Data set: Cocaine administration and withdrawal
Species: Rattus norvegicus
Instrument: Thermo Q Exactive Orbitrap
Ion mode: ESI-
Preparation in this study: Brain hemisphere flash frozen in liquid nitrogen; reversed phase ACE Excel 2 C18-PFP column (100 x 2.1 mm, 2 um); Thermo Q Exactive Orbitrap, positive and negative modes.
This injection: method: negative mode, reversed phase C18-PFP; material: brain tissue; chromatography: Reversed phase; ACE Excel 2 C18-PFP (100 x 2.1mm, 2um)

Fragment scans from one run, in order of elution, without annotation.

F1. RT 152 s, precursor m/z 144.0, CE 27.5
99.0 -> 1; 115.0 -> 1; 115.9 -> 1; 125.0 -> 3; 126.0 -> 1
144.0 -> 100

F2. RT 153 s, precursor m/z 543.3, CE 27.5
338.1 -> 35; 339.1 -> 9; 355.1 -> 44; 356.2 -> 9; 396.1 -> 3
397.2 -> 39; 398.1 -> 8; 414.1 -> 100; 415.1 -> 19; 466.2 -> 5
484.2 -> 20; 485.3 -> 7; 498.5 -> 3; 499.3 -> 4; 525.0 -> 62
526.1 -> 27

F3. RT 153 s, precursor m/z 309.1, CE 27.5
265.0 -> 100; 266.1 -> 9

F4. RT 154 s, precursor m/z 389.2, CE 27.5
165.1 -> 4; 180.1 -> 5; 189.9 -> 6; 191.1 -> 8; 195.0 -> 100
196.0 -> 12; 231.2 -> 6; 233.1 -> 24; 248.1 -> 9; 263.0 -> 50
264.1 -> 11; 265.1 -> 27; 266.2 -> 5; 277.0 -> 6; 302.2 -> 14
307.0 -> 8; 308.4 -> 5; 309.1 -> 39; 310.1 -> 6; 345.1 -> 10
346.1 -> 4; 370.1 -> 6; 371.0 -> 4; 374.2 -> 4

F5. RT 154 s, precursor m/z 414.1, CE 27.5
190.0 -> 18; 293.1 -> 3; 294.2 -> 5; 334.3 -> 4; 341.1 -> 48
342.1 -> 3; 353.1 -> 31; 355.2 -> 7; 370.2 -> 5; 396.3 -> 33
397.1 -> 100; 398.1 -> 4

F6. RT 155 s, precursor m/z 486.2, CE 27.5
190.0 -> 5; 192.0 -> 53; 249.1 -> 11; 251.1 -> 6; 295.0 -> 100
376.1 -> 19; 442.2 -> 13; 468.1 -> 11

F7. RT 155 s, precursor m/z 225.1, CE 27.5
81.0 -> 18; 82.9 -> 100; 125.1 -> 8; 143.0 -> 26; 207.1 -> 55
208.1 -> 3; 209.0 -> 9

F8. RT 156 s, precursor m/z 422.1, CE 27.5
334.1 -> 6; 378.1 -> 35; 405.0 -> 100; 406.1 -> 3

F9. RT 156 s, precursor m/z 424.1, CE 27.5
379.1 -> 15; 406.0 -> 43; 407.0 -> 100; 408.2 -> 4

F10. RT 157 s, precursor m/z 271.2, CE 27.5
113.0 -> 9; 130.9 -> 100; 132.0 -> 9; 169.0 -> 3; 183.1 -> 26
196.1 -> 41; 197.2 -> 6; 209.2 -> 14; 227.1 -> 30; 228.1 -> 3
243.0 -> 12; 244.1 -> 3; 253.2 -> 9

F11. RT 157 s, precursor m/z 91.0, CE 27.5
59.0 -> 6; 70.9 -> 8; 89.0 -> 4; 91.0 -> 100

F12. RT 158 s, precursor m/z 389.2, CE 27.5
195.1 -> 3; 231.2 -> 3; 245.1 -> 7; 248.1 -> 7; 263.0 -> 36
264.2 -> 5; 289.1 -> 15; 307.1 -> 100; 308.1 -> 16; 309.1 -> 5

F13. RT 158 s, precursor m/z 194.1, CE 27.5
79.9 -> 100; 123.0 -> 12; 151.9 -> 7; 180.0 -> 5; 186.6 -> 4
193.8 -> 4

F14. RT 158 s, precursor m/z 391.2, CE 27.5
196.1 -> 3; 232.1 -> 3; 234.1 -> 4; 245.0 -> 3; 246.2 -> 8
249.0 -> 7; 263.0 -> 15; 264.1 -> 31; 265.2 -> 5; 289.1 -> 4
290.1 -> 16; 307.1 -> 39; 308.1 -> 100; 309.1 -> 17; 310.1 -> 8

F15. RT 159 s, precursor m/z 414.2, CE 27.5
190.0 -> 3; 282.0 -> 4; 338.1 -> 34; 341.2 -> 6; 353.2 -> 3
355.1 -> 100; 356.1 -> 5; 396.2 -> 8; 397.1 -> 25

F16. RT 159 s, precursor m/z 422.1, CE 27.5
334.2 -> 8; 378.1 -> 34; 405.0 -> 100; 406.1 -> 7

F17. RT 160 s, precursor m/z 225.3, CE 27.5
81.0 -> 13; 82.9 -> 100; 84.0 -> 4; 124.9 -> 10; 143.0 -> 30
180.8 -> 3; 207.1 -> 49; 208.2 -> 7

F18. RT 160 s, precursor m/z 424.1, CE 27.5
263.1 -> 6; 379.1 -> 15; 380.1 -> 3; 405.2 -> 6; 406.0 -> 31
407.0 -> 100; 408.1 -> 7

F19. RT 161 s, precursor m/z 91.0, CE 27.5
59.0 -> 7; 71.0 -> 9; 75.0 -> 1; 88.9 -> 4; 90.9 -> 100

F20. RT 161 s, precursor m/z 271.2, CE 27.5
113.0 -> 10; 130.9 -> 100; 132.0 -> 7; 182.1 -> 7; 192.0 -> 4
196.0 -> 43; 197.1 -> 13; 209.1 -> 15; 210.2 -> 5; 227.1 -> 37
228.1 -> 5; 253.2 -> 8

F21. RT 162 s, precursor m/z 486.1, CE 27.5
190.0 -> 4; 192.0 -> 36; 222.9 -> 4; 251.1 -> 8; 261.0 -> 7
295.0 -> 35; 338.0 -> 5; 355.1 -> 12; 383.1 -> 100; 384.2 -> 6
427.0 -> 55; 442.2 -> 24; 467.4 -> 3; 468.2 -> 17

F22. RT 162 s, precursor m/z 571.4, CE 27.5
409.2 -> 50; 410.4 -> 13; 451.2 -> 77; 452.3 -> 15; 481.2 -> 100
482.3 -> 22; 493.3 -> 4; 511.2 -> 22; 512.3 -> 7; 552.7 -> 7
553.3 -> 14; 554.4 -> 4

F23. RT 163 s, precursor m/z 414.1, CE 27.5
338.2 -> 29; 355.1 -> 100; 396.1 -> 4

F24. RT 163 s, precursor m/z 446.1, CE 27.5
334.2 -> 6; 364.1 -> 9; 366.2 -> 100; 367.2 -> 10

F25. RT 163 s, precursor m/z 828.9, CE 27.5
294.0 -> 6; 338.1 -> 35; 355.1 -> 13; 414.1 -> 100

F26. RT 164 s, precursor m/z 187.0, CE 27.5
79.8 -> 23; 80.9 -> 21; 107.0 -> 42; 108.0 -> 2; 187.0 -> 100

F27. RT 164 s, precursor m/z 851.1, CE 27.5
316.1 -> 12; 338.2 -> 3; 360.1 -> 32; 377.2 -> 10; 414.1 -> 6
419.0 -> 5; 436.1 -> 100; 733.2 -> 5; 775.2 -> 8; 792.1 -> 35
834.1 -> 19

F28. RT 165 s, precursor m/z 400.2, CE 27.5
190.0 -> 18; 192.0 -> 100; 207.1 -> 46; 383.1 -> 92

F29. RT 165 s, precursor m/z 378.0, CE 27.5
287.2 -> 6; 317.2 -> 3; 334.1 -> 100; 335.1 -> 5; 361.0 -> 85

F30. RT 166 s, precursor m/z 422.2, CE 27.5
378.0 -> 6; 405.1 -> 100; 406.2 -> 14

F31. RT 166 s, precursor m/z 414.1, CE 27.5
338.0 -> 36; 355.0 -> 100; 396.1 -> 5; 397.1 -> 5

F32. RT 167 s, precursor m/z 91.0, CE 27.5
58.9 -> 6; 70.9 -> 10; 88.9 -> 5; 90.9 -> 100

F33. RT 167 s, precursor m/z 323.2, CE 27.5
131.9 -> 14; 134.1 -> 8; 136.0 -> 4; 154.0 -> 91; 155.0 -> 9
159.9 -> 7; 161.0 -> 7; 168.0 -> 100; 169.0 -> 3; 176.0 -> 30
186.0 -> 3; 207.1 -> 4; 235.1 -> 37; 236.2 -> 6; 243.2 -> 5
248.1 -> 17; 249.0 -> 3; 251.1 -> 8; 261.3 -> 15; 262.3 -> 5
278.0 -> 12; 279.1 -> 39; 280.1 -> 7; 282.3 -> 3; 287.2 -> 14
305.1 -> 36; 306.2 -> 13

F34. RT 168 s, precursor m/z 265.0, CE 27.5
152.0 -> 6; 160.1 -> 18; 161.0 -> 4; 171.9 -> 13; 173.0 -> 7
178.0 -> 14; 179.0 -> 11; 189.0 -> 5; 191.0 -> 15; 192.9 -> 100
194.0 -> 27; 206.0 -> 14; 219.2 -> 3; 221.1 -> 3; 223.0 -> 67
224.1 -> 6; 231.2 -> 12; 235.0 -> 4; 237.0 -> 56; 238.2 -> 5
247.2 -> 5; 250.0 -> 22

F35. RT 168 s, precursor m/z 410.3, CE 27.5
127.9 -> 25; 219.1 -> 9; 220.2 -> 4; 263.1 -> 42; 281.2 -> 95
282.2 -> 18; 348.3 -> 4; 365.2 -> 3; 366.2 -> 7; 392.1 -> 100
393.1 -> 24

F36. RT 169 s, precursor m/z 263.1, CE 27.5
97.9 -> 100; 99.0 -> 3; 114.8 -> 6; 116.0 -> 82; 142.0 -> 22
178.3 -> 12; 179.1 -> 6; 188.0 -> 15; 192.1 -> 3; 193.1 -> 6
218.8 -> 6; 235.0 -> 3; 244.1 -> 9; 245.1 -> 4; 246.2 -> 4

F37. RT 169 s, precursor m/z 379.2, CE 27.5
217.1 -> 100; 218.2 -> 10; 334.1 -> 6; 335.1 -> 6; 361.0 -> 5
363.0 -> 4

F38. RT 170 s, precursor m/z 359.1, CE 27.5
151.0 -> 10; 190.1 -> 25; 207.0 -> 99; 314.2 -> 4; 316.0 -> 5
342.1 -> 100

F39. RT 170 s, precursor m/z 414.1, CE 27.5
282.2 -> 3; 338.1 -> 34; 354.5 -> 10; 355.1 -> 100; 396.1 -> 7
397.1 -> 6

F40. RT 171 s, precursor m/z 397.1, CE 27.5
160.0 -> 4; 190.0 -> 7; 192.1 -> 42; 248.0 -> 3; 335.1 -> 4
337.3 -> 7; 338.1 -> 100; 353.2 -> 4; 379.1 -> 7

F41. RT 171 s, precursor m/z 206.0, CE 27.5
161.4 -> 45; 162.0 -> 100

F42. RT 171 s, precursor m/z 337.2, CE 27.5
96.9 -> 16; 256.1 -> 7; 257.2 -> 100; 258.2 -> 13; 294.0 -> 7

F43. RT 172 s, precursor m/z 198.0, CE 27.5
181.1 -> 100

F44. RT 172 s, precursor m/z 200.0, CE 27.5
182.0 -> 33; 183.0 -> 100

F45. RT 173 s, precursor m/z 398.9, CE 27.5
198.0 -> 100; 199.0 -> 63; 200.0 -> 24

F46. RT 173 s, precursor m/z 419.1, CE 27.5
180.9 -> 15; 198.0 -> 100; 199.0 -> 6; 285.1 -> 6; 376.1 -> 6
377.1 -> 6; 401.1 -> 18; 402.2 -> 4

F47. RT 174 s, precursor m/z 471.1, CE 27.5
392.2 -> 3; 398.2 -> 6; 410.1 -> 5; 436.1 -> 9; 453.3 -> 60
454.1 -> 100

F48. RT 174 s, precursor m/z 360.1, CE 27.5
198.0 -> 23; 270.0 -> 100; 300.0 -> 5; 312.0 -> 49; 342.1 -> 4

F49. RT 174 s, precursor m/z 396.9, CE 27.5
198.0 -> 100

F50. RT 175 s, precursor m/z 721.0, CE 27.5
269.9 -> 22; 294.0 -> 3; 312.1 -> 10; 359.9 -> 100

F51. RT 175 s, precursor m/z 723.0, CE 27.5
270.0 -> 21; 271.1 -> 6; 312.1 -> 9; 360.0 -> 100; 361.0 -> 39
362.1 -> 3
